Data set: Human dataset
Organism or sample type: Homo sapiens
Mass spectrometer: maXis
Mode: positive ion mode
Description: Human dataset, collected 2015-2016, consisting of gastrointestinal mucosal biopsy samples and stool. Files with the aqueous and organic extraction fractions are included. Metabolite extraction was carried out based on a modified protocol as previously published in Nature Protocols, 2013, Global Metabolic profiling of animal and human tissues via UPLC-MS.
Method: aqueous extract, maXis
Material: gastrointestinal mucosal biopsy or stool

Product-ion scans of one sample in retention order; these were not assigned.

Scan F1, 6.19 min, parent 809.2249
dominant	133.086 177.111
major	102.066 166.089 124.080 144.077 146.092 221.138 807.711
minor	188.101

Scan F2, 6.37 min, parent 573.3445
dominant	133.085 177.112 102.067 124.080
major	146.093 144.075
minor	166.089 188.101 152.058 221.138

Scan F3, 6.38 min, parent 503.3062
dominant	133.086 177.111 174.072 102.067
major	124.079 277.097 152.061 146.093 144.075 139.051

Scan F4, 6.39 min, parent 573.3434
dominant	133.085 177.112
major	102.067 124.080 146.093 144.077
minor	166.089 152.060 168.107 221.137

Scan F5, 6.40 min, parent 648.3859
dominant	133.086 177.112
major	102.067 146.093 124.080 144.076 166.088 188.101 221.136
minor	210.114

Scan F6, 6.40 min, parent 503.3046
dominant	133.085 177.111 196.085 124.080
major	139.051 233.066 277.094 146.092 152.059 102.066

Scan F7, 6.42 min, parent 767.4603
dominant	133.086 177.112 166.089 102.066
major	210.114 188.103 232.130 144.077 124.081 131.056

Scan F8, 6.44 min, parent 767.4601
dominant	133.087 177.112
major	166.089 144.077 210.116 188.103 221.114 146.093 113.057 168.105

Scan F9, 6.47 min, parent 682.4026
dominant	133.086 177.112 102.066 144.077
major	146.093 124.080 166.090 188.102 155.098 210.116

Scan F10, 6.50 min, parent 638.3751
dominant	133.085 177.112
major	102.067 146.093 144.076 188.102 166.088 124.079 221.136 168.107

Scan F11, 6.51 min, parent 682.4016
dominant	133.086 177.111 124.079 102.067
major	146.091 166.088 144.077 168.106 152.060 155.099

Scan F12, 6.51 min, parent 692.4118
dominant	133.085 177.112 144.075
major	102.067 146.093 210.114 602.021 188.101 168.102 166.089

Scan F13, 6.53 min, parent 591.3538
dominant	133.085 177.114 102.066
major	144.075 124.080 188.103 146.093
minor	221.137 331.175 166.091

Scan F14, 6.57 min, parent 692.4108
dominant	133.086 177.111
major	188.099 146.094 144.074 168.104 210.118 540.011 120.079 124.080

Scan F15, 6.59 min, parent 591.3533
dominant	177.111 133.085 146.094 124.079 102.067
major	166.089 155.099 144.076 210.118 233.070

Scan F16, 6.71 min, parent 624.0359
dominant	622.029
minor	540.005 477.988
trace	558.016 475.994 455.985 624.030 393.969

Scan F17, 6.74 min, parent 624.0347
dominant	622.029
minor	540.005 477.989
trace	558.014 393.970 475.992 455.987

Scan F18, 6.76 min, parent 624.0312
dominant	622.029
minor	540.006 477.988
trace	558.017 393.970 475.994

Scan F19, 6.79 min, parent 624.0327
dominant	622.028
minor	540.005 477.987
trace	558.015 455.988 393.971

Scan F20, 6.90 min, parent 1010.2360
dominant	120.080 129.102 716.444 824.010 630.418
major	242.149 173.130 216.097 717.446 205.101

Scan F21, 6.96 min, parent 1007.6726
dominant	120.079 823.505
major	129.102 259.109 824.000 716.440 840.385 889.532 216.098 187.069

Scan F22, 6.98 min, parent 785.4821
dominant	120.081 129.102
major	716.439 286.134 173.128 187.142 186.125 716.940 136.074 216.097

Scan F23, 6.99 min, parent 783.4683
dominant	120.080 129.101
major	216.097 159.079 716.937 205.063 249.127 286.136 716.435 201.125

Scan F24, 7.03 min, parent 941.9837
dominant	120.080 129.102 259.109
major	823.498 772.980 824.008 716.438 216.096 187.142 187.069

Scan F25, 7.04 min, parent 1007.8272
dominant	129.102 120.080 823.498
major	716.432 216.095 824.016 716.936 630.423 187.073 477.240

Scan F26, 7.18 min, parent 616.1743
dominant	616.173
major	557.166
minor	558.167 614.188 555.161 498.152
trace	602.013 225.136 164.109 146.093

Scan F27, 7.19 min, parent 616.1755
dominant	616.173
major	557.164 558.164
minor	614.174 498.147
trace	555.172 556.176 368.218 540.010 559.166

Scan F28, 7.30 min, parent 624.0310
dominant	622.029
minor	540.006
trace	558.018 477.988 455.985

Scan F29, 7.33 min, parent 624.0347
dominant	622.029
minor	540.006 477.990
trace	558.014 393.971 455.987

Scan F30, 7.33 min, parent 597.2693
dominant	597.271 297.121 311.137
major	312.139 298.129 306.143 580.251 594.880 451.222 238.113

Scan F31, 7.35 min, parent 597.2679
dominant	597.271 297.125 311.138
major	312.142 349.181 298.126
minor	161.072 444.181 580.256 251.122

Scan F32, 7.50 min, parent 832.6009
dominant	120.081 129.101 159.093
major	187.078 201.120 110.071 716.432 136.074 186.119 185.094

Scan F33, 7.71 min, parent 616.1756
dominant	616.176
major	557.161 558.168
minor	614.179 431.030 559.193 120.083 368.401 418.499 373.892

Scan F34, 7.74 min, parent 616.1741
dominant	616.174 557.163
major	558.167
minor	614.167 559.173 460.438 476.001 599.807 486.040 453.902

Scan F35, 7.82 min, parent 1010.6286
dominant	136.073 794.405 326.174 183.149 315.131 314.116 428.210 120.081 242.149 244.093

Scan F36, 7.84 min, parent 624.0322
dominant	622.029
minor	540.005
trace	477.989 475.994 558.015 393.971 624.032

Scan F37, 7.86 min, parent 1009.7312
dominant	136.076 120.080 244.095 129.103 183.152 204.134 315.128 121.084 907.487 326.171

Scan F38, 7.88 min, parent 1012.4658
dominant	120.080 136.076 315.127 794.397 129.101 244.093 326.168 284.194 204.131 908.496

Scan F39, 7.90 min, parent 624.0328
dominant	622.028
minor	540.005
trace	477.989 558.015

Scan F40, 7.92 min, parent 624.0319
dominant	622.029
minor	540.006
trace	477.989 558.014 393.971

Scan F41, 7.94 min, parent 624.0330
dominant	622.029
minor	540.005 477.990 558.015
trace	475.993 393.970 624.032

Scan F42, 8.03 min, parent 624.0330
dominant	622.028
minor	540.007
trace	477.989 558.017 475.992

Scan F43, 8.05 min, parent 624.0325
dominant	622.029
minor	540.005
trace	477.989 558.014 393.970

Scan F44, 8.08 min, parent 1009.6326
dominant	136.075 120.080 183.149 907.489 315.128 244.092 326.168 313.187 129.103 631.348

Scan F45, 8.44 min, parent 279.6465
dominant	184.072 104.108 180.956
major	162.947 136.932 118.919
minor	154.940 124.999 174.896 112.990

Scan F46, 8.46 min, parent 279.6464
dominant	184.072 104.107
major	162.946 112.991 136.932 166.063 118.921 192.957 210.964 125.000

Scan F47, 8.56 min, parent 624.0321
dominant	622.029
minor	540.006 477.989
trace	558.016 475.992 455.988

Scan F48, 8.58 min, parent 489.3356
dominant	489.340
minor	184.077 155.099 390.992 271.851 378.218 450.199 314.197 175.082 166.094

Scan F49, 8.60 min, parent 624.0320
dominant	622.029
minor	540.005
trace	477.988 558.017

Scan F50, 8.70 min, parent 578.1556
dominant	184.074 180.958 268.147 104.105 534.287 422.023 313.213 431.183 105.113
major	419.175

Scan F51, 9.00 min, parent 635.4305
dominant	635.429
minor	144.077 308.956 431.199 207.787 158.038 417.104 221.146 344.973
trace	419.884

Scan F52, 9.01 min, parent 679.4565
dominant	679.456
minor	104.108 622.018 552.000 131.046 593.255 184.991 558.006 284.236 124.080

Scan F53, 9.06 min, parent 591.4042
dominant	591.405
major	184.074
minor	535.278 372.100 149.040 365.122 338.787 373.172 510.224 351.278

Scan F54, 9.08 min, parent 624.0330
dominant	622.029
minor	540.005 477.989
trace	558.017 393.969

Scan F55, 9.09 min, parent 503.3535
dominant	503.354
minor	365.310 459.246 123.116 461.252 457.839 298.059 339.286 445.285 176.094

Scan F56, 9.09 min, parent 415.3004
dominant	415.301
minor	136.922 154.930 184.074 206.149 314.211 313.223 333.139 144.091 254.865

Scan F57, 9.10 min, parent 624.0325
dominant	622.030
minor	540.005 477.988
trace	558.017 624.033

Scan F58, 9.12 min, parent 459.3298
dominant	459.330
minor	210.969 441.217 307.862 312.865 437.079 120.046 308.872 366.844 417.238

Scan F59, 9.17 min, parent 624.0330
dominant	622.029
minor	540.005
trace	477.989 558.018

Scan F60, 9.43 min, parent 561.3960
dominant	561.400
minor	184.072 144.080 322.035 355.930 303.870 343.178 490.504 388.282 516.691

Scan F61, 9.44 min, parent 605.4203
dominant	605.422
major	104.105
minor	477.228 268.264 344.093 530.751 449.216 372.108 336.052 539.743

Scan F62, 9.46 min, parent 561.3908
dominant	561.395
minor	472.270 375.263 166.084 499.251 535.272 310.947 459.695 227.048 210.961

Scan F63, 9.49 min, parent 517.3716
dominant	517.368
minor	340.911 336.067 288.242 427.948 461.250 103.071 459.273 104.107 294.077

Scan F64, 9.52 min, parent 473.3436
dominant	473.342
minor	319.189 363.194 305.047 253.938 331.191 303.946 431.042 239.929 189.042

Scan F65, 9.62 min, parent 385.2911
dominant	385.290
minor	324.333 344.936 168.080 260.883 216.032 171.993 278.009 287.860 292.982

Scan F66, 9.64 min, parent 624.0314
dominant	622.029
minor	540.005 477.989
trace	558.017 455.988 475.993 393.970

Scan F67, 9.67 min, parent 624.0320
dominant	622.029
minor	540.006 477.989 558.017
trace	475.994

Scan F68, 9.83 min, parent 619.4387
dominant	540.004
major	558.017 477.991
minor	455.984 475.992 393.971 619.436 413.978 415.974 331.954

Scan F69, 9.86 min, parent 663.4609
dominant	663.462
minor	622.031 184.074 477.974 215.135 302.176 309.280 259.121 531.976 235.800

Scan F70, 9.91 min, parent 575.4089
dominant	575.412
minor	133.088 254.913 258.939 496.548 347.120 468.657 342.880 257.002 333.380

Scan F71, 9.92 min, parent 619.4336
dominant	540.005
major	477.986 558.015 475.994 619.432 393.970 455.985
minor	415.969 413.977 541.009

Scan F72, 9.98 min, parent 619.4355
dominant	540.005
major	477.990 558.015 475.995 393.970 455.986
minor	415.973 413.975 331.954 395.961

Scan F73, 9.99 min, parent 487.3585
dominant	487.357
minor	445.265 401.171 247.087 339.172 211.152
trace	401.845 188.915 446.262 125.007

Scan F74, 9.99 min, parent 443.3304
dominant	443.334
minor	136.924 379.188 289.880 196.939 441.375 205.005 266.048 269.801 201.891

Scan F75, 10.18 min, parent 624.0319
dominant	622.029
minor	540.005 477.989
trace	558.017 624.033

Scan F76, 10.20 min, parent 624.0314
dominant	622.029
minor	540.005
trace	477.987 558.016

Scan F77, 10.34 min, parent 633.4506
dominant	633.453
minor	426.118 161.044 432.486 205.071 590.301 240.111 353.235 146.093 250.909

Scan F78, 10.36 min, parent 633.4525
dominant	633.456
minor	311.287 298.004 194.164 196.027 306.899 337.978 483.919 181.977 219.041

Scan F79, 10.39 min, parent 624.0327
dominant	622.028
minor	540.005 477.989
trace	558.016 455.989 475.993

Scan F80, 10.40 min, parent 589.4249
dominant	589.424
minor	152.063 177.128 403.195 423.051 370.953 361.875 339.241 306.056 325.006

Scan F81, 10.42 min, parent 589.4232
dominant	589.425
minor	183.066 317.168 577.572 497.528 427.455 398.390 255.956 559.028 410.807

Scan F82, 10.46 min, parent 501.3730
dominant	501.375
minor	349.185 461.280 446.794 315.105 96.089 303.898 290.935 263.975 343.234

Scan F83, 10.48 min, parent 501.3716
dominant	501.372
minor	429.222 442.061 417.258 339.047 201.058 234.939 435.196 239.100 276.930

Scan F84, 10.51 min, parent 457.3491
dominant	457.345
minor	295.189 112.996 337.208 149.972 439.308 335.072 155.077 156.951 186.999

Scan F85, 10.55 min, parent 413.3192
dominant	413.323
minor	295.191 376.322 296.950 184.926 331.218 312.266 246.921 337.201 254.992

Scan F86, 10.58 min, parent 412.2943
dominant	376.318
major	377.319
minor	311.188 323.227 313.200 229.945 407.944 288.144 289.122 251.868

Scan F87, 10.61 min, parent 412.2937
dominant	376.318
major	377.317
minor	285.909 109.031 372.177 400.813 250.175 254.097 369.204 201.140

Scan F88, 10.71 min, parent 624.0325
dominant	622.029
minor	540.006 558.015 477.988
trace	475.995 393.969 455.986

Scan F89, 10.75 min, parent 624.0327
dominant	622.029
minor	540.006
trace	477.986 558.015

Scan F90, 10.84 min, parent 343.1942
dominant	343.193
minor	111.985 193.053 183.040 197.051 194.026 229.071 211.068 219.070 144.012

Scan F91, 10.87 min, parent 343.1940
dominant	343.193
major	337.203 319.192
minor	303.219 247.135 211.057 163.039 175.083 321.221 191.034

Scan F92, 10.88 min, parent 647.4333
dominant	343.194
major	344.195
minor	361.205 367.193 327.215 362.208
trace	629.454 345.198 328.219 645.409

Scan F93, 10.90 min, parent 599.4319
dominant	319.193 337.204
minor	338.206 320.197 355.218
trace	303.215 343.195

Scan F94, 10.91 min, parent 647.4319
dominant	343.193
minor	344.196 361.206 327.213 362.209 367.195 319.198 328.211 644.013
trace	349.208

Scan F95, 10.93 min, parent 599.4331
dominant	319.193 337.203
major	338.209
minor	320.198 355.219 343.191 339.214 539.946
trace	195.103 336.187

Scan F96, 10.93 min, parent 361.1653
dominant	337.205 319.196
major	338.201 166.997 154.999
minor	175.003 185.011 320.198 321.228 110.972

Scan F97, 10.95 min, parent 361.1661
dominant	337.204 319.193
major	169.011 338.207 355.220 185.006 148.992 218.998 343.192 131.001

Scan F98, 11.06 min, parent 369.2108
dominant	369.213
major	367.200
minor	189.161 100.988 323.209 243.186 324.052 286.094 215.062 111.989

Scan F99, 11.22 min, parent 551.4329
dominant	313.204 295.193 331.213
major	314.203 296.199
minor	111.116 194.139 315.203 478.322 277.130

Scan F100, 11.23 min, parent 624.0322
dominant	622.029
minor	540.006 558.011 477.988
trace	475.992
